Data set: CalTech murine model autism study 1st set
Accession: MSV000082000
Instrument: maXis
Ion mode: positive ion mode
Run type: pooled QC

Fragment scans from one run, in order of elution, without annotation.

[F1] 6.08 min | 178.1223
MZ  Relative intensity [%]
91.0513  12
101.0027  6
101.0669  10
102.0100  9
118.9199  6
119.0524  11
120.0522  6
147.0912  6
147.9336  4
153.9331  6
156.0896  3
158.0723  10
169.0622  10
178.1245  100

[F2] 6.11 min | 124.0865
MZ  Relative intensity [%]
100.0316  4
124.0885  100

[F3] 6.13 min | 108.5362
MZ  Relative intensity [%]
85.9973  100
87.0050  88
88.0251  32
95.0091  85
98.9955  62
100.0152  94
100.1110  35

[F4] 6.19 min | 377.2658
MZ  Relative intensity [%]
181.1192  7
192.9461  8
195.1177  7
204.9427  11
212.9003  8
220.1033  7
264.0853  7
270.1040  10
290.9479  11
314.0305  4
330.9281  7
334.0656  11
348.0224  12
350.0061  13
355.1860  4
356.0294  11
356.2153  7
365.1592  12
375.1832  6
375.2368  9
377.2639  100

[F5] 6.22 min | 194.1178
MZ  Relative intensity [%]
99.9865  7
135.0416  31
152.0811  8
158.0061  8
194.1140  100

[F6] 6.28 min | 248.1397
MZ  Relative intensity [%]
81.0694  9
95.0883  12
117.0246  9
124.0861  13
126.0044  7
126.0305  18
149.0113  5
161.0815  8
167.0122  7
169.0292  9
181.0508  6
194.1300  10
198.0928  7
201.0587  7
201.1559  9
203.1410  9
203.9757  11
208.0471  8
209.1194  13
211.0486  8
215.1311  13
231.1040  7
248.1405  100

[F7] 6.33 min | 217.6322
MZ  Relative intensity [%]
95.0845  14
97.0622  8
115.0370  5
115.0529  9
119.0008  14
119.0835  5
121.0981  4
130.9993  46
147.1180  10
149.0112  32
153.1247  12
161.1229  4
167.0219  25
172.9756  8
192.9608  15
196.1207  9
197.1206  100
197.2164  8
198.1234  7
206.1216  89
206.8190  3
215.1136  13
216.1319  6

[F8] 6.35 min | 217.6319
MZ  Relative intensity [%]
96.0872  5
99.0842  7
100.9875  7
107.0832  4
130.9969  16
135.1149  5
140.9992  5
147.1151  5
149.0119  29
153.9429  6
163.1505  4
167.0250  10
168.0246  5
178.9982  6
197.1207  100
206.0899  12
206.1242  43
206.7785  3

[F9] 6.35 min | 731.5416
MZ  Relative intensity [%]
184.0728  31
185.0744  2
191.9279  2
227.0104  2
231.0779  3
250.1026  2
264.2420  2
279.2675  3
310.0453  2
337.1942  3
339.2077  3
367.0836  3
374.2656  13
374.7680  2
377.1573  3
377.2673  100
377.9065  2
378.2675  18
379.2685  5
380.9958  3
381.0255  2
425.2963  3
430.1238  3
455.3068  3
480.0684  2
492.0385  2
507.2420  3
527.4550  2
551.3840  5
551.8945  4
552.4113  5
582.8596  3
588.0590  3
592.5244  2
639.6168  3
651.9087  3

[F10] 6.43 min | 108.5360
MZ  Relative intensity [%]
77.9969  100
86.0077  56
86.9980  47
89.0045  49
96.0098  44

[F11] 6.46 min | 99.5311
MZ  Relative intensity [%]
78.0018  30
79.0188  27
87.0031  49
88.0023  58
88.0234  28
89.9390  20
92.9434  18
96.0092  100
96.9270  13
97.0095  30

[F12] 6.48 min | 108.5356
MZ  Relative intensity [%]
81.9999  40
87.0057  78
96.0083  51
98.0156  100

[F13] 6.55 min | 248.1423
MZ  Relative intensity [%]
79.0559  14
83.0907  14
97.9946  12
115.9581  10
124.0909  7
126.0298  29
130.9978  6
167.0259  9
177.1658  15
186.9303  16
203.1292  17
204.1379  9
205.8665  10
206.1300  8
209.0719  12
215.1050  9
219.0340  5
221.1502  15
231.0172  9
232.9362  11
241.0925  13
245.0868  10
248.1395  100

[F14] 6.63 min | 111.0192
MZ  Relative intensity [%]
77.9994  28
79.0183  13
83.0488  4
87.0044  100
87.0353  5
88.0055  16
88.0234  12
88.9557  7
90.9481  9
91.9882  7
94.0513  9
96.0090  51
96.1086  6
97.0061  4
98.0082  7
98.9953  7
99.0133  36
100.0113  3
106.0141  34
108.0172  12
109.0187  6

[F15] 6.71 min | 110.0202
MZ  Relative intensity [%]
77.9998  6
82.9967  10
86.0107  7
87.0034  59
88.0231  17
90.9734  9
96.0090  100
97.0133  10
97.0274  7
98.0166  25
99.0145  46
102.8766  3
105.0121  15
107.0123  7
108.0200  16

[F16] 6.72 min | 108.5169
MZ  Relative intensity [%]
77.9999  100
86.0021  76
87.0041  94
89.0129  76
96.0099  33

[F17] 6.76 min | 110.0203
MZ  Relative intensity [%]
86.0061  21
87.0053  37
96.0063  39
97.0101  44
97.0805  8
98.0144  100
99.0143  32
100.0099  13
110.0207  15

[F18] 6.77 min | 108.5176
MZ  Relative intensity [%]
86.0056  53
87.0031  100
96.0106  40
98.0125  44

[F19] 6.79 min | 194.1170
MZ  Relative intensity [%]
97.9905  6
135.0419  13
141.0249  7
145.9901  10
167.0382  5
179.9928  7
188.9558  4
194.1190  100

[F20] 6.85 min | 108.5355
MZ  Relative intensity [%]
86.0025  100
87.0082  100
95.0123  15
96.0101  31

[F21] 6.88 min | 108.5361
MZ  Relative intensity [%]
86.0040  96
87.0045  55
96.0080  100
96.0275  60
97.0185  47

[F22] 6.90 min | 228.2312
MZ  Relative intensity [%]
84.0777  9
90.9765  13
143.0832  3
158.9411  4
176.9368  3
204.0202  3
205.0088  6
205.0693  6
206.0050  7
209.9789  6
210.1825  5
215.1503  6
228.2322  100

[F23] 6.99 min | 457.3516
MZ  Relative intensity [%]
84.0556  11
106.9640  9
137.0061  10
139.0020  7
140.9970  7
143.0033  8
172.9521  11
191.1198  10
195.1074  10
214.9342  9
216.8768  11
223.9222  7
231.9801  7
232.9215  7
250.8855  10
262.9200  7
279.9885  7
330.8732  11
339.2266  9
347.0377  7
354.1980  11
355.1907  11
355.2118  11
356.1921  8
358.8892  14
359.9806  7
397.9668  11
404.9468  17
411.2170  10
414.7715  8
415.8343  8
416.2446  13
419.0898  7
423.1627  8
429.9849  10
457.3473  100

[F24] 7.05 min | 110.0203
MZ  Relative intensity [%]
84.9592  16
87.0027  92
88.0065  29
89.9491  14
96.0090  100
98.0148  32
107.0161  9

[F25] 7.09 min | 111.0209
MZ  Relative intensity [%]
77.9994  10
87.0042  100
88.0018  8
88.0269  12
96.0083  53
97.0100  21
99.0120  17
99.9436  13
100.0091  9
100.0336  8
106.0116  8
109.0224  15

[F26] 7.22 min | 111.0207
MZ  Relative intensity [%]
77.9697  7
77.9987  12
78.9959  12
87.0046  100
87.9975  10
88.8698  8
91.0304  12
96.0079  41
97.0102  44
98.9753  14
99.0135  73
109.0196  12

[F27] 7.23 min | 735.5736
MZ  Relative intensity [%]
85.1003  4
86.0899  4
98.9803  4
128.9528  3
131.0825  3
140.0652  5
143.9683  4
147.1149  4
171.1152  3
184.0722  100
185.0722  8
282.6903  3
294.1211  3
313.2784  4
329.1747  3
337.2021  3
378.8890  5
379.1505  3
379.2408  9
379.2800  92
380.2374  4
380.2823  8
381.2290  4
389.2084  4
395.2578  5
454.3039  3
461.1454  3
552.1953  3
555.3109  4
563.5562  4
567.2473  4
609.4885  3
675.5096  9
732.5787  8
733.6340  5
735.5683  16

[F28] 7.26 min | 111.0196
MZ  Relative intensity [%]
79.0000  8
87.0046  100
88.0015  47
88.0225  11
90.9020  9
92.9043  12
96.0115  18
97.0126  10
99.0138  62
100.0087  23
105.0149  17
105.9121  5
106.0129  26
106.0646  7
107.0305  6
109.0167  10

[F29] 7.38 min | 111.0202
MZ  Relative intensity [%]
79.0173  21
87.0042  100
88.0030  24
88.0250  28
88.9983  20
96.0115  70
97.0048  22
99.0118  42
100.0113  15
106.0154  19
108.0221  27
109.0503  8

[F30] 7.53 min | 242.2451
MZ  Relative intensity [%]
180.9802  11
182.1650  7
187.0043  9
200.9779  6
223.0991  5
242.2440  100

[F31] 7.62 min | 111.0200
MZ  Relative intensity [%]
87.0038  96
88.0053  60
88.0233  18
89.0707  13
96.0091  100
97.0108  33
99.9483  34
100.0138  20
101.0142  16
109.0181  35
111.0220  11

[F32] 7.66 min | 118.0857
MZ  Relative intensity [%]
94.9466  5
118.0862  100

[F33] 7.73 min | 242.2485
MZ  Relative intensity [%]
97.1019  11
127.0197  7
143.0211  7
154.9621  5
177.9747  4
184.9789  4
201.9084  4
202.8797  6
214.1204  6
242.2484  100

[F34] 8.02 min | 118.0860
MZ  Relative intensity [%]
85.9456  7
118.0855  100

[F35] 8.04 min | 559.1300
MZ  Relative intensity [%]
153.0551  5
223.0677  6
224.0600  4
225.0309  7
225.0535  6
269.0773  3
272.0067  4
287.0073  5
288.0053  10
301.0579  5
331.1813  8
341.2098  6
356.0748  5
359.2521  5
360.0609  6
360.3789  3
371.0827  5
373.1037  3
374.0940  10
408.0721  4
415.1960  5
418.1592  7
419.7601  7
422.2611  4
474.2317  4
479.3375  4
484.7925  6
493.1513  6
501.2636  3
504.3301  4
506.3581  6
510.8872  4
514.1033  2
522.8997  5
539.2469  4
559.1292  100

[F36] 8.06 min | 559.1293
MZ  Relative intensity [%]
90.9657  7
190.0200  6
191.1049  7
206.9254  4
211.0072  3
224.0631  11
225.0568  8
226.0583  7
231.9875  5
239.1249  4
251.1921  9
257.9348  8
279.0102  6
299.0641  4
301.0551  4
329.1667  5
339.2112  6
357.0796  6
358.1681  3
359.0728  5
359.1620  10
359.9274  8
361.2704  4
364.9828  4
373.1129  6
416.1589  5
416.7477  6
420.2643  3
433.8019  3
434.9824  3
466.7574  3
505.2299  4
519.1179  4
520.2568  4
530.7631  3
559.1285  100

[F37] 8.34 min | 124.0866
MZ  Relative intensity [%]
116.9720  3
124.0860  100

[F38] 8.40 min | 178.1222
MZ  Relative intensity [%]
119.0485  16
121.0929  7
124.0324  5
135.9244  6
158.9932  8
178.1198  100

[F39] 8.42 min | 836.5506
MZ  Relative intensity [%]
98.0944  7
123.1194  6
146.9810  13
147.1210  5
184.0715  50
185.0746  6
205.1607  7
208.0018  6
341.3019  7
354.3064  8
388.1391  8
398.2751  8
574.4828  7
576.5112  13
577.5177  90
577.5865  6
578.5204  37
578.6588  7
579.5353  18
649.5285  11
649.6175  7
651.5331  100
652.1501  6
652.5410  31
653.5398  6
653.5741  6
654.5505  10
655.5540  13
656.5638  11
747.4942  8
776.5823  7
833.5219  9
833.6003  16
834.4922  11
834.6087  10
836.5466  33

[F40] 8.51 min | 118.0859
MZ  Relative intensity [%]
76.9320  4
118.0859  100
